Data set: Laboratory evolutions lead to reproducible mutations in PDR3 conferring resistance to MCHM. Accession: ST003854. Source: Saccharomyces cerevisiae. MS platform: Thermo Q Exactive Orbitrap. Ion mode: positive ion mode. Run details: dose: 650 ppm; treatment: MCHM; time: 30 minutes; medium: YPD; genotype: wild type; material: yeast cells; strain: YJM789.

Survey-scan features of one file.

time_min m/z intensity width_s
2.18 600.781 1.5e6 3
2.18 511.252 9.6e5 4
2.18 268.103 7.1e5 6
2.18 524.775 6.0e5 4
2.18 297.117 4.6e5 3
2.18 651.803 4.5e5 3
2.18 635.276 4.0e5 5
2.18 295.114 3.8e5 10
2.18 395.168 3.2e5 3
2.18 403.084 3.1e5 3
2.18 600.299 2.7e5 3
2.18 281.161 1.7e5 3
2.19 372.188 1.9e6 3
2.19 257.161 1.2e6 3
2.19 391.146 7.6e5 5
2.19 626.315 7.3e5 4
2.19 313.661 5.6e5 4
2.19 243.183 5.6e5 5
2.19 507.219 4.3e5 6
2.19 744.354 4.1e5 4
2.19 377.131 3.1e5 7
2.19 432.209 2.8e5 4
2.19 364.136 2.3e5 3
2.19 262.153 1.4e5 6
2.19 462.220 1.3e5 4
2.19 141.091 1.0e5 22
2.20 629.290 2.1e6 3
2.20 315.148 1.3e6 3
2.20 429.210 1.2e6 3
2.20 319.161 8.4e5 3
2.20 588.263 6.2e5 5
2.20 650.279 5.2e5 3
2.20 427.722 5.0e5 3
2.20 264.119 4.9e5 4
2.20 471.220 2.3e5 5
2.22 173.056 1.8e6 3
2.22 535.237 1.2e6 3
2.22 486.230 1.1e6 5
2.22 613.152 4.3e5 3
2.22 729.342 4.1e5 3
2.22 152.057 3.2e5 5
2.22 285.156 2.7e5 3
2.22 504.745 2.6e5 3
2.22 274.140 2.5e5 4
2.22 384.188 2.1e5 3
2.22 274.104 2.1e5 3
2.22 435.173 1.7e5 3
2.23 189.087 1.8e6 4
2.23 299.082 1.6e6 4
2.23 504.262 1.4e6 4
2.23 378.182 1.3e6 3
2.23 519.205 1.3e6 4
2.23 332.157 1.2e6 3
2.23 473.236 8.9e5 3
2.23 336.140 7.7e5 3
2.23 713.347 7.3e5 3
2.23 456.209 6.4e5 3
2.23 339.128 6.3e5 3
2.23 501.231 4.3e5 5
2.23 485.359 3.6e5 5
2.23 374.167 3.3e5 3
2.23 639.310 2.7e5 4
2.23 357.177 2.5e5 3
2.23 736.362 2.1e5 4
2.23 515.252 2.0e5 3
2.23 489.230 1.4e5 3
2.23 275.258 1.2e5 24
2.24 578.261 1.8e6 3
2.24 542.258 1.8e6 4
2.24 367.136 1.3e6 4
2.24 258.156 1.2e6 5
2.24 272.124 7.9e5 3
2.24 305.146 7.1e5 3
2.24 594.289 6.5e5 4
2.24 618.273 5.9e5 3
2.24 697.315 5.7e5 3
2.24 279.630 4.2e5 3
2.24 210.124 3.1e5 3
2.24 454.278 2.5e5 4
2.24 565.223 2.5e5 3
2.24 349.161 2.4e5 3
2.24 612.300 2.3e5 3
2.24 296.098 2.3e5 13
2.24 296.161 2.2e5 3
2.24 129.582 1.7e5 4
2.24 335.064 1.6e5 11
2.24 268.650 1.2e5 6
2.24 149.024 1.2e5 26
2.24 364.066 1.1e5 19
2.24 155.107 8.5e4 15
2.26 388.183 1.6e6 4
2.26 492.194 8.7e5 3
2.26 278.099 8.5e5 3
2.26 608.779 7.7e5 3
2.26 503.210 5.1e5 5
2.26 331.162 4.5e5 3
2.26 573.267 3.9e5 3
2.26 345.221 3.6e5 4
2.26 484.247 3.4e5 2
2.26 260.124 3.3e5 3
